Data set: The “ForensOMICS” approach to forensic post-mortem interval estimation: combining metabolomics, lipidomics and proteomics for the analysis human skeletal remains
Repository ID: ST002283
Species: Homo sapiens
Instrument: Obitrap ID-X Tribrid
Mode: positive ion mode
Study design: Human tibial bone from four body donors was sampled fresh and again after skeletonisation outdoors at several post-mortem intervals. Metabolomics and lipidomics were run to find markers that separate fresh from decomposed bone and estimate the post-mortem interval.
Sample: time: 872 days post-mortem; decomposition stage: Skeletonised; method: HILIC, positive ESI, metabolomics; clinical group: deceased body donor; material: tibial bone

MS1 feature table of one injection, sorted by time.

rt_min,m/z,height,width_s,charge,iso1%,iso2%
2.63,618.4340,5.4e5,5,1,48,-
2.63,600.4241,5.3e5,3,-,-,-
2.63,402.2307,5.1e5,4,-,-,-
2.63,385.2692,5.1e5,3,-,-,-
2.63,265.1459,4.7e5,3,-,-,-
2.63,415.2532,4.6e5,3,-,-,-
2.63,400.3416,4.6e5,3,-,-,-
2.63,396.2736,4.4e5,5,-,-,-
2.63,320.2575,4.4e5,3,-,-,-
2.63,379.2950,4.3e5,5,-,-,-
2.63,385.3784,4.3e5,3,-,-,-
2.63,603.4714,4.2e5,4,-,-,-
2.63,560.4289,4.2e5,2,-,-,-
2.63,353.2315,4.2e5,4,-,-,-
2.63,446.3256,4.0e5,3,-,-,-
2.63,379.2145,4.0e5,3,-,-,-
2.63,469.3992,4.0e5,3,-,-,-
2.63,238.1429,4.0e5,9,-,-,-
2.63,374.2533,3.9e5,4,-,-,-
2.63,379.2480,3.9e5,7,-,-,-
2.63,460.3415,3.9e5,3,-,-,-
2.63,394.2255,3.8e5,3,-,-,-
2.63,502.3882,3.7e5,3,-,-,-
2.63,380.2794,3.7e5,3,-,-,-
2.63,319.2259,3.7e5,6,-,-,-
2.63,340.2110,3.7e5,6,-,-,-
2.63,449.2751,3.6e5,4,-,-,-
2.63,338.2315,3.6e5,4,-,-,-
2.63,404.2635,3.5e5,4,-,-,-
2.63,193.1217,3.4e5,4,-,-,-
2.63,474.3569,3.4e5,2,-,-,-
2.63,304.1898,3.4e5,4,-,-,-
2.63,450.3203,3.3e5,6,-,-,-
2.63,364.2473,3.3e5,5,-,-,-
2.63,516.4037,3.3e5,3,-,-,-
2.63,100.0753,3.3e5,4,-,-,-
2.63,576.4238,3.2e5,4,-,-,-
2.63,364.2835,3.2e5,5,-,-,-
2.63,488.3727,3.1e5,2,-,-,-
2.63,425.3366,3.1e5,9,-,-,-
2.63,500.3567,3.0e5,4,-,-,-
2.63,160.0963,3.0e5,3,-,-,-
2.63,371.1599,3.0e5,4,-,-,-
2.63,394.2945,3.0e5,5,-,-,-
2.63,307.1895,3.0e5,5,-,-,-
2.63,620.4492,3.0e5,5,-,-,-
2.63,375.2166,2.9e5,3,-,-,-
2.63,348.2163,2.8e5,6,-,-,-
2.63,384.2377,2.7e5,3,-,-,-
2.63,610.5022,2.7e5,3,-,-,-
2.63,352.2474,2.6e5,8,-,-,-
2.63,281.1738,2.6e5,3,-,-,-
2.63,619.4666,2.6e5,3,-,-,-
2.63,315.1943,2.6e5,3,-,-,-
2.63,382.2219,2.6e5,7,-,-,-
2.63,364.2112,2.5e5,5,-,-,-
2.63,376.2476,2.5e5,4,-,-,-
2.63,356.2425,2.5e5,5,-,-,-
2.63,334.2368,2.4e5,4,-,-,-
2.63,270.1691,2.4e5,4,-,-,-
2.63,624.4814,2.4e5,3,-,-,-
2.63,518.3824,2.4e5,3,-,-,-
2.63,574.4080,2.4e5,3,-,-,-
2.63,799.5551,2.4e5,7,-,-,-
2.63,289.1790,2.3e5,3,-,-,-
2.63,320.1846,2.3e5,8,-,-,-
2.63,390.2271,2.3e5,4,-,-,-
2.63,363.2372,2.3e5,4,-,-,-
2.63,271.1530,2.3e5,4,-,-,-
2.63,349.2004,2.3e5,3,-,-,-
2.63,370.2583,2.3e5,4,-,-,-
2.63,409.2199,2.2e5,5,-,-,-
2.63,426.3569,2.2e5,3,-,-,-
2.63,404.2457,2.2e5,3,-,-,-
2.63,153.0905,2.1e5,3,-,-,-
2.63,259.1896,2.1e5,3,-,-,-
2.63,430.2788,2.1e5,2,-,-,-
2.63,139.1113,1.9e5,3,-,-,-
2.63,360.2528,1.9e5,3,-,-,-
2.63,584.4296,1.9e5,3,-,-,-
2.63,142.0858,1.9e5,3,-,-,-
2.63,395.3260,1.9e5,3,-,-,-
2.63,404.2785,1.9e5,5,-,-,-
2.63,444.3309,1.8e5,5,-,-,-
2.63,490.3509,1.8e5,5,-,-,-
2.63,642.4916,1.8e5,4,-,-,-
2.63,380.3152,1.8e5,3,-,-,-
2.63,410.2525,1.8e5,4,-,-,-
2.63,414.3572,1.8e5,2,-,-,-
2.63,200.1274,1.7e5,3,-,-,-
2.63,186.1118,1.7e5,4,-,-,-
2.63,209.1166,1.7e5,5,-,-,-
2.63,385.2210,1.6e5,4,-,-,-
2.63,405.2780,1.5e5,3,-,-,-
2.63,299.1838,1.5e5,2,-,-,-
2.63,374.2325,1.3e5,5,-,-,-
2.63,128.1066,1.3e5,5,-,-,-
2.64,261.1300,5.1e5,4,-,-,-
2.64,395.2897,4.9e5,3,-,-,-
2.64,398.3258,4.5e5,4,-,-,-
2.64,337.2473,4.2e5,4,-,-,-
2.64,464.3357,3.6e5,5,-,-,-
2.64,396.3100,2.9e5,5,-,-,-
2.64,462.3207,2.8e5,5,-,-,-
2.64,442.3520,2.8e5,2,-,-,-
2.64,152.0701,2.7e5,7,-,-,-
2.64,410.3258,2.3e5,3,-,-,-
2.64,426.2652,2.1e5,5,-,-,-
2.64,366.2635,2.1e5,5,-,-,-
2.64,223.1685,2.0e5,4,-,-,-
2.64,350.2687,2.0e5,3,-,-,-
2.64,369.2378,1.5e5,2,-,-,-
2.64,410.2891,1.5e5,6,-,-,-
2.64,617.4510,1.5e5,2,-,-,-
2.64,383.2044,1.5e5,9,-,-,-
2.64,328.2835,4.6e5,4,-,-,-
2.64,336.2157,4.4e5,4,-,-,-
2.64,392.2426,3.7e5,4,2,75,-
2.64,354.2631,3.2e5,4,-,-,-
2.64,386.3261,3.2e5,3,-,-,-
2.64,384.3103,3.0e5,6,-,-,-
2.64,251.1304,2.9e5,3,-,-,-
2.64,448.3052,2.7e5,5,-,-,-
2.64,418.2945,2.5e5,5,-,-,-
2.64,394.2580,2.5e5,5,-,-,-
2.64,836.0840,2.2e5,11,-,-,-
2.64,310.1998,2.2e5,3,-,-,-
2.64,512.3929,2.1e5,3,-,-,-
2.64,992.7418,1.9e5,10,-,-,-
2.66,358.2580,3.9e5,6,-,-,-
2.66,466.3516,2.6e5,5,-,-,-
2.66,370.7350,1.7e5,3,-,-,-
2.66,326.2678,4.2e5,3,-,-,-
2.66,146.0595,3.8e5,3,-,-,-
2.66,296.1847,3.1e5,5,-,-,-
2.66,646.5226,2.9e5,2,-,-,-
2.66,115.0861,2.7e5,2,-,-,-
2.66,338.2681,2.0e5,5,-,-,-
2.66,500.3777,1.9e5,17,-,-,-
2.66,498.3775,1.7e5,2,-,-,-
2.66,550.4131,1.6e5,5,-,-,-
2.66,362.2678,1.6e5,4,-,-,-
2.66,452.3365,1.6e5,4,-,-,-
2.66,236.1637,1.6e5,5,-,-,-
2.66,363.2995,1.5e5,3,-,-,-
2.66,463.3523,1.4e5,3,-,-,-
2.66,534.3790,1.3e5,5,-,-,-
2.67,378.2633,5.2e5,6,-,-,-
2.67,307.2369,4.9e5,3,-,-,-
2.67,409.3053,4.6e5,4,-,-,-
2.67,828.5126,4.6e5,2,-,-,-
2.67,268.1533,4.3e5,3,-,-,-
2.67,494.4039,4.2e5,2,-,-,-
2.67,709.4431,4.0e5,4,-,-,-
2.67,370.2946,3.9e5,5,1,17,-
2.67,290.2680,3.1e5,3,-,-,-
2.67,322.2365,3.0e5,6,-,-,-
2.67,416.3362,2.8e5,5,-,-,-
2.67,323.2683,2.7e5,4,-,-,-
2.67,872.5374,2.6e5,2,-,-,-
2.67,485.3651,2.6e5,6,-,-,-
2.67,459.3206,2.6e5,4,-,-,-
2.67,295.2370,2.4e5,4,-,-,-
2.67,250.1429,2.2e5,6,-,-,-
2.67,797.4944,2.1e5,3,-,-,-
2.67,430.3154,1.8e5,7,-,-,-
2.67,428.2994,1.7e5,6,-,-,-
2.67,479.3477,1.7e5,3,-,-,-
2.67,483.3759,1.6e5,7,-,-,-
2.67,414.7612,1.6e5,3,-,-,-
2.67,323.2033,1.5e5,4,-,-,-
2.67,309.2517,1.5e5,3,-,-,-
2.67,304.2989,1.2e5,4,-,-,-
2.67,351.2271,1.2e5,3,-,-,-
2.67,192.1377,1.2e5,5,-,-,-
2.68,258.2055,1.2e5,2,-,-,-
2.69,541.4303,1.5e5,2,-,-,-
2.69,539.0478,1.3e5,11,-,-,-
2.69,329.0041,1.2e5,57,-,-,-
2.69,311.1679,9.1e4,2,-,-,-
2.70,286.2731,4.6e5,3,1,23,-
2.70,451.2792,3.4e5,5,1,25,-
2.70,360.2195,2.2e5,5,-,-,-
2.70,197.1276,1.8e5,4,-,-,-
2.70,132.1014,1.6e5,4,-,-,-
2.70,524.3724,8.3e4,10,-,-,-
2.70,186.1481,8.3e4,4,-,-,-
2.70,197.0914,6.6e4,3,-,-,-
2.70,353.2308,6.0e4,3,-,-,-
2.71,435.2843,2.5e5,5,1,28,-
2.71,188.2002,1.7e5,3,-,-,-
2.71,692.4035,1.6e5,3,-,-,-
2.71,470.3462,1.4e5,10,-,-,-
2.71,400.3050,1.3e5,12,-,-,-
2.71,225.1226,1.3e5,3,-,-,-
2.71,320.1844,1.2e5,3,-,-,-
2.71,960.5909,1.2e5,2,-,-,-
2.71,286.2367,1.2e5,3,-,-,-
2.71,736.4302,1.1e5,3,-,-,-
2.71,170.1169,1.1e5,4,-,-,-
2.71,264.1309,1.1e5,3,-,-,-
2.71,170.0806,9.6e4,3,-,-,-
2.71,445.3046,8.9e4,3,-,-,-
2.71,421.3050,7.8e4,5,-,-,-
2.71,402.3209,7.8e4,5,-,-,-
2.71,391.2951,7.6e4,7,-,-,-
2.71,115.0498,7.5e4,2,-,-,-
2.71,358.2943,6.6e4,5,-,-,-
2.71,612.5024,5.3e4,6,-,-,-
2.72,374.2433,1.5e5,3,-,-,-
2.72,366.2385,8.5e4,3,-,-,-
2.72,282.1688,5.6e4,3,-,-,-
2.73,520.3617,1.4e5,6,-,-,-
2.73,288.1947,9.1e4,4,-,-,-
2.74,241.1537,1.8e5,3,-,-,-
2.74,357.2373,8.1e4,4,-,-,-
2.75,267.2057,2.2e5,5,-,-,-
2.75,563.0668,1.8e5,10,-,-,-
2.75,303.2051,1.2e5,7,-,-,-
2.75,276.1947,1.2e5,7,-,-,-
2.75,291.1792,8.8e4,6,-,-,-
2.75,680.4767,8.7e4,17,-,-,-
2.75,749.0354,8.0e4,6,-,-,-
2.75,292.1898,7.2e4,9,-,-,-
2.75,255.1329,6.8e4,4,-,-,-
2.75,568.7323,6.8e4,5,-,-,-
2.75,399.2476,6.5e4,4,-,-,-
2.75,583.0741,6.5e4,4,-,-,-
2.75,210.1117,6.1e4,5,-,-,-
2.75,771.0481,5.6e4,5,-,-,-
2.75,433.2683,5.3e4,3,-,-,-
2.75,349.2475,5.3e4,6,-,-,-
2.75,443.3391,5.2e4,3,-,-,-
2.75,213.1224,4.3e4,6,-,-,-
2.76,481.3623,4.1e5,5,1,37,-
2.76,356.2787,3.5e5,7,1,26,-
2.76,123.0548,2.7e5,3,-,-,-
2.76,426.3205,2.2e5,6,-,-,-
2.76,330.1649,1.4e5,4,-,-,-
2.76,158.1170,9.7e4,3,-,-,-
2.76,482.3462,9.6e4,11,-,-,-
2.76,170.9692,9.1e4,3,-,-,-
2.76,273.1686,8.9e4,5,-,-,-
2.76,597.7488,4.8e4,10,-,-,-
2.77,366.2269,4.4e5,5,1,20,-
2.77,224.1273,1.6e5,5,-,-,-
2.77,534.0508,8.4e4,18,-,-,-
2.77,220.0960,6.4e4,4,-,-,-
2.77,317.2095,4.3e4,6,-,-,-
2.78,356.2423,6.9e4,5,-,-,-
2.79,166.0857,3.0e5,5,-,-,-
2.79,344.2787,1.5e5,9,-,-,-
2.79,150.1272,1.1e5,5,-,-,-
2.79,419.2895,1.1e5,5,-,-,-
2.79,209.0913,9.7e4,5,-,-,-
2.79,347.2321,8.4e4,5,-,-,-
2.79,228.1585,6.8e4,3,-,-,-
2.79,443.2892,6.7e4,4,-,-,-
2.79,215.1382,6.6e4,5,-,-,-
2.80,478.3148,3.2e5,4,-,-,-
2.80,129.1018,3.0e5,3,-,-,-
2.80,497.3573,2.8e5,7,1,31,-
2.80,813.5701,2.4e5,4,-,-,-
2.80,196.0961,2.2e5,5,-,-,-
2.80,411.3209,1.8e5,6,-,-,-
2.80,413.3001,1.5e5,5,-,-,-
2.80,353.3518,1.2e5,3,-,-,-
2.80,369.2743,1.1e5,9,-,-,-
2.80,307.2369,9.8e4,4,-,-,-
2.80,199.1070,9.5e4,4,-,-,-
2.80,836.5856,7.0e4,6,-,-,-
2.80,301.2475,5.5e4,3,-,-,-
2.81,266.1742,4.9e5,6,1,17,-
2.81,464.2984,4.0e5,6,3,83,-
2.81,500.3569,3.9e5,9,1,38,-
2.81,427.3884,1.5e5,3,-,-,-
2.81,710.9478,1.4e5,5,-,-,-
2.81,300.2523,1.3e5,6,-,-,-
2.81,227.1382,1.3e5,7,-,-,-
2.81,278.1741,1.1e5,10,-,-,-
2.81,479.3469,1.1e5,4,-,-,-
2.81,167.1060,9.6e4,6,-,-,-
2.81,422.3009,9.5e4,4,-,-,-
2.81,386.3262,8.3e4,5,-,-,-
2.81,281.2214,7.4e4,3,-,-,-
2.81,295.1563,7.3e4,4,-,-,-
2.81,640.4010,7.2e4,3,-,-,-
2.81,407.2894,7.1e4,10,-,-,-
2.81,279.2057,6.9e4,7,-,-,-
2.81,583.4077,6.2e4,6,-,-,-
2.81,186.1118,6.1e4,7,-,-,-
2.81,552.4818,5.6e4,7,-,-,-
2.81,467.3828,5.1e4,6,-,-,-
2.81,843.5788,4.6e4,6,-,-,-
2.81,466.3148,4.5e4,7,-,-,-
2.81,282.1689,4.3e4,4,-,-,-
2.82,259.1644,1.3e5,9,-,-,-
2.82,458.6233,7.8e4,7,-,-,-
2.82,353.2792,7.5e4,5,-,-,-
2.82,456.3309,7.0e4,8,-,-,-
2.82,902.1243,6.4e4,11,-,-,-
2.82,353.2299,5.5e4,6,-,-,-
2.82,281.1851,4.6e4,5,-,-,-
2.83,173.4604,2.7e5,3,-,-,-
2.83,206.1380,2.7e5,4,-,-,-
2.83,313.1612,1.7e5,5,-,-,-
2.83,298.2366,1.2e5,7,-,-,-
2.83,270.2419,1.0e5,5,-,-,-
2.83,483.3426,7.3e4,11,-,-,-
2.83,441.2336,5.5e4,6,-,-,-
2.83,251.1998,4.6e4,14,-,-,-
2.83,209.1277,4.6e4,3,-,-,-
2.83,124.0865,4.6e4,8,-,-,-
2.83,291.2057,4.8e5,4,1,18,-
2.83,250.1793,4.6e5,7,1,22,-
2.83,173.1278,3.2e5,3,-,-,-
2.83,381.2743,2.9e5,10,-,-,-
2.83,376.2478,2.1e5,5,-,-,-
2.83,732.9612,1.7e5,5,-,-,-
2.83,410.1704,1.6e5,4,-,-,-
2.83,473.2982,1.5e5,3,3,51,-
2.83,337.2477,1.3e5,6,-,-,-
2.83,467.3467,1.2e5,3,-,-,-
2.83,487.9740,1.1e5,3,3,62,-
2.83,379.2951,1.0e5,4,-,-,-
2.83,368.2424,8.2e4,5,-,-,-
2.83,549.0605,8.1e4,16,-,-,-
2.83,159.1123,6.9e4,3,-,-,-
2.83,197.0914,6.7e4,2,-,-,-
2.83,423.2739,6.1e4,7,-,-,-
2.83,439.2774,5.8e4,3,-,-,-
2.83,411.2357,5.7e4,10,-,-,-
2.84,417.2953,3.2e5,4,1,28,-
2.84,327.2633,2.0e5,4,-,-,-
2.84,494.6523,1.3e5,8,-,-,-
2.84,328.2658,9.8e4,5,-,-,-
2.84,147.0470,6.7e4,3,-,-,-
2.84,371.2538,6.7e4,6,-,-,-
2.84,399.2844,6.3e4,3,-,-,-
2.85,298.1617,9.2e4,7,-,-,-
2.85,311.1456,9.1e4,12,-,-,-
2.85,276.1796,6.6e4,6,-,-,-
2.85,299.3048,5.9e4,6,-,-,-
2.85,442.3522,5.8e4,3,-,-,-
2.85,210.1231,5.7e4,3,-,-,-
2.85,127.0579,4.9e4,3,-,-,-
2.85,877.6622,4.8e4,5,-,-,-
2.86,494.3175,3.6e5,6,-,-,-
2.86,121.9657,5.9e4,73,-,-,-
2.86,335.2318,5.0e4,4,-,-,-
2.87,204.1224,3.7e5,2,-,-,-
2.87,732.4592,3.3e5,8,-,-,-
2.87,253.1903,2.2e5,5,-,-,-
2.87,325.2476,2.1e5,6,1,34,-
2.87,228.1335,1.8e5,5,-,-,-
2.87,371.2900,1.8e5,5,-,-,-
2.87,138.0545,1.5e5,5,-,-,-
2.87,507.2437,1.3e5,3,-,-,-
2.87,284.1602,9.8e4,2,-,-,-
2.87,152.1065,9.7e4,3,-,-,-
2.87,258.2055,8.7e4,5,-,-,-
2.87,323.1683,8.5e4,3,-,-,-
2.87,439.3159,8.3e4,18,-,-,-
2.87,416.3362,8.0e4,13,-,-,-
2.87,622.4393,7.8e4,8,-,-,-
2.87,663.4515,7.3e4,22,-,-,-
2.87,341.2428,6.8e4,4,-,-,-
2.87,536.4023,6.5e4,3,-,-,-
2.87,607.7616,6.3e4,5,-,-,-
2.87,382.2784,6.1e4,16,-,-,-
2.87,462.3047,6.0e4,3,-,-,-
2.87,287.1744,5.4e4,2,-,-,-
2.87,506.3911,5.4e4,6,-,-,-
2.87,184.1075,5.2e4,5,-,-,-
2.87,296.2295,4.5e4,5,-,-,-
2.88,287.2320,1.0e5,4,-,-,-
2.88,210.1118,1.0e5,5,-,-,-
2.88,317.2871,5.0e4,3,-,-,-
2.89,172.0963,1.8e5,5,-,-,-
2.89,577.7424,1.7e5,3,-,-,-
2.89,502.6486,5.9e4,4,-,-,-
2.89,531.9997,5.6e4,4,-,-,-
2.90,262.1793,1.7e5,5,-,-,-
2.90,386.2898,1.7e5,7,-,-,-
2.90,158.1170,8.7e4,4,-,-,-
2.90,481.3273,8.6e4,4,-,-,-
2.90,248.1021,6.8e4,3,-,-,-
2.90,139.1225,5.2e4,10,-,-,-
2.91,231.0968,5.4e5,4,-,-,-
2.91,253.0787,5.3e5,4,1,11,-
2.91,841.5213,5.3e5,4,2,88,-
2.91,274.2368,2.8e5,3,-,-,-
2.91,300.2524,2.3e5,4,-,-,-
2.91,129.1382,2.1e5,3,-,-,-
2.91,208.1325,1.6e5,4,-,-,-
2.91,399.3575,1.3e5,4,-,-,-
2.91,340.2112,1.1e5,6,-,-,-
2.91,609.3858,5.7e4,7,-,-,-
2.91,486.3780,5.5e4,6,-,-,-
2.91,205.0966,5.3e4,4,-,-,-
